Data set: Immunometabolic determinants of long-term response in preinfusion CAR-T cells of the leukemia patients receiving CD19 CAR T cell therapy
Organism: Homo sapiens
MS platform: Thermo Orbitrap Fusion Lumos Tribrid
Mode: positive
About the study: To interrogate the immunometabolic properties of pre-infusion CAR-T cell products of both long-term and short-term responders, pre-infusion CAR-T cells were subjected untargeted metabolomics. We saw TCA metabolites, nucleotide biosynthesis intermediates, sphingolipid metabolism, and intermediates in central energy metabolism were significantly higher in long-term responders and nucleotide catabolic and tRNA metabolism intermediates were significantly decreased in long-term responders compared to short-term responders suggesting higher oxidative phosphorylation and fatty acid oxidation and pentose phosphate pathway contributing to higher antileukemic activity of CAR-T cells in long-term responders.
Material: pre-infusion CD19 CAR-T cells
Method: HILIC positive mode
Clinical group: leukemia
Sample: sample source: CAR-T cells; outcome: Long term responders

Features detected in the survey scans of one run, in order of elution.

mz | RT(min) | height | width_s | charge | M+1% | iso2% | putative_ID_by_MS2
284.972 | 6.93 | 1.7e6 | 3 | - | - | - |
140.068 | 6.93 | 1.2e6 | 3 | - | - | - |
497.998 | 6.94 | 1.6e6 | 5 | - | - | - |
244.954 | 6.97 | 6.0e6 | 7 | - | - | - |
761.518 | 6.97 | 3.6e6 | 6 | - | - | - |
408.960 | 6.97 | 2.8e6 | 4 | - | - | - |
490.963 | 6.97 | 2.7e6 | 6 | - | - | - |
246.951 | 6.97 | 2.2e6 | 6 | - | - | - |
679.515 | 6.97 | 2.0e6 | 7 | - | - | - |
572.966 | 6.97 | 1.8e6 | 5 | - | - | - |
326.957 | 6.97 | 1.7e6 | 6 | - | - | - |
580.001 | 6.97 | 1.4e6 | 6 | - | - | - |
654.969 | 6.97 | 1.2e6 | 4 | - | - | - |
433.005 | 6.98 | 4.8e8 | 7 | 1 | 11 | 3 |
515.008 | 6.98 | 3.9e8 | 6 | 1 | 14 | 3 |
597.011 | 6.98 | 2.1e8 | 6 | 1 | 15 | 4 |
679.014 | 6.98 | 1.1e8 | 6 | 1 | 18 | - |
761.016 | 6.98 | 7.0e7 | 6 | 1 | 20 | 5 |
720.015 | 6.98 | 5.7e6 | 7 | 2 | 52 | - |
418.989 | 6.98 | 3.2e6 | 7 | - | - | - |
350.976 | 6.98 | 3.1e6 | 7 | - | - | - |
75.446 | 6.98 | 2.5e6 | 6 | - | - | - |
582.995 | 6.98 | 1.8e6 | 6 | - | - | - |
84.557 | 6.98 | 1.5e6 | 6 | - | - | - |
272.006 | 6.98 | 1.4e6 | 6 | - | - | - |
75.447 | 6.98 | 1.3e6 | 6 | - | - | - |
410.958 | 6.98 | 1.3e6 | 5 | - | - | - |
104.992 | 7.00 | 2.1e8 | 8 | 1 | 2 | - |
336.986 | 7.00 | 1.9e6 | 7 | - | - | - |
268.999 | 7.01 | 1.3e9 | 7 | 1 | 7 | 1 |
186.995 | 7.01 | 4.5e8 | 8 | 1 | 4 | 1 |
254.983 | 7.01 | 7.9e6 | 7 | - | - | - |
638.012 | 7.01 | 4.7e6 | 6 | - | - | - |
681.019 | 7.01 | 4.6e6 | 7 | 1 | 17 | - |
500.992 | 7.01 | 2.9e6 | 6 | - | - | - |
638.514 | 7.01 | 1.5e6 | 6 | - | - | - |
664.998 | 7.01 | 1.3e6 | 6 | - | - | - |
351.002 | 7.02 | 4.3e8 | 7 | 1 | 9 | 2 |
178.283 | 7.02 | 4.9e6 | 5 | - | - | - |
515.053 | 7.02 | 2.4e6 | 6 | - | - | - |
514.972 | 7.02 | 2.1e6 | 7 | - | - | - |
721.018 | 7.02 | 1.6e6 | 3 | - | - | - |
161.018 | 7.02 | 1.4e6 | 6 | - | - | - |
518.015 | 7.02 | 1.4e6 | 7 | - | - | - |
707.988 | 7.06 | 1.3e6 | 3 | - | - | - |
666.987 | 7.06 | 1.3e6 | 10 | - | - | - |
113.107 | 7.14 | 1.2e6 | 3 | - | - | - | C6H13N2+
189.005 | 7.15 | 2.2e6 | 4 | - | - | - |
529.079 | 7.15 | 2.1e6 | 8 | 1 | 18 | - |
611.082 | 7.15 | 1.4e6 | 7 | 1 | 18 | 18 |
167.023 | 7.16 | 1.6e6 | 4 | - | - | - |
271.008 | 7.16 | 1.3e6 | 2 | - | - | - |
140.068 | 7.18 | 1.8e6 | 11 | - | - | - |
365.073 | 7.19 | 7.5e6 | 10 | 1 | 10 | 4 |
447.076 | 7.19 | 4.6e6 | 8 | 1 | 16 | 3 |
283.070 | 7.20 | 2.5e7 | 14 | - | - | - |
284.073 | 7.23 | 2.0e6 | 14 | 1 | 9 | 4 |
113.107 | 7.23 | 1.3e6 | 8 | - | - | - | C6H13N2+
197.049 | 7.23 | 1.3e6 | 3 | - | - | - |
543.150 | 7.24 | 3.0e6 | 14 | 1 | 19 | - |
136.062 | 7.24 | 2.7e6 | 14 | - | - | - | Adenine, C5H5N5 [M+H]+
131.118 | 7.30 | 1.2e6 | 7 | - | - | - |
74.096 | 7.33 | 1.4e6 | 10 | - | - | - |
521.169 | 7.36 | 4.0e6 | 13 | 1 | 18 | 8 |
117.066 | 7.36 | 1.3e6 | 5 | - | - | - | C4H9N2O2+
239.106 | 7.37 | 1.3e8 | 7 | 1 | 9 | 5 |
499.187 | 7.37 | 1.5e7 | 4 | 1 | 18 | 8 | C8H18N2O4S [2M+Na]+
477.205 | 7.37 | 6.0e6 | 4 | 1 | 19 | 9 | C16H37N4O8S2+
297.159 | 7.37 | 5.1e6 | 4 | 1 | 10 | 4 |
737.285 | 7.37 | 2.4e6 | 3 | 1 | 31 | 17 |
759.267 | 7.37 | 1.5e6 | 4 | 1 | 27 | 17 |
131.118 | 7.37 | 1.3e6 | 2 | - | - | - |
277.062 | 7.37 | 1.2e6 | 4 | - | - | - |
162.112 | 7.62 | 5.5e6 | 8 | 1 | 7 | 1 | C7H16NO3+
74.096 | 7.63 | 1.7e6 | 35 | - | - | - |
132.077 | 7.68 | 3.1e6 | 8 | 1 | 5 | - | Creatine, C4H9N3O2 [M+H]+
335.095 | 7.91 | 1.6e7 | 25 | 1 | 12 | 2 | C11H20NaO10+
330.140 | 7.91 | 2.0e6 | 27 | 1 | 13 | - | C11H24NO10+
365.105 | 7.94 | 8.4e7 | 7 | 1 | 13 | 3 |
90.055 | 7.94 | 1.4e6 | 5 | 1 | 5 | - |
360.150 | 7.98 | 1.8e6 | 7 | - | - | - |
146.118 | 8.01 | 1.5e6 | 7 | 1 | 7 | - | C7H16NO2+
74.096 | 8.05 | 1.8e6 | 37 | - | - | - |
186.222 | 8.17 | 1.2e6 | 124 | - | - | - | Tributylamine, C12H27N [M+H]+
258.110 | 8.20 | 1.4e7 | 7 | 1 | 9 | 1 | C8H21NO6P+
280.092 | 8.20 | 8.1e6 | 7 | 1 | 8 | 1 | C8H20NO6P [M+Na]+
130.050 | 8.21 | 4.5e6 | 5 | 1 | 6 | - |
147.076 | 8.22 | 6.7e6 | 6 | 1 | 5 | 1 | Glutamine, C5H10N2O3 [M+H]+
133.061 | 8.39 | 1.5e6 | 4 | 1 | 4 | - |
216.063 | 8.40 | 3.4e6 | 6 | 1 | 5 | 2 |
238.045 | 8.40 | 3.1e6 | 6 | 1 | 6 | 1 |
260.027 | 8.40 | 1.4e6 | 7 | 1 | 6 | - |
131.118 | 8.48 | 1.3e6 | 19 | - | - | - | C6H15N2O+
131.118 | 8.51 | 1.3e6 | 2 | - | - | - |
348.070 | 8.54 | 3.0e7 | 5 | 1 | 11 | 2 |
370.052 | 8.54 | 7.2e6 | 4 | 1 | 10 | 2 | adenosine 5'-monophosphate, C10H14N5O7P [M+Na]+
392.034 | 8.54 | 1.3e6 | 5 | 1 | 10 | - |
349.118 | 8.55 | 1.4e6 | 5 | 1 | 14 | - |
98.071 | 8.57 | 8.5e6 | 2 | - | - | - | C4H8N3+
113.107 | 8.58 | 1.6e6 | 74 | - | - | - | 1,4-Diazabicyclo[2.2.2]octane, C6H12N2 [M+H]+
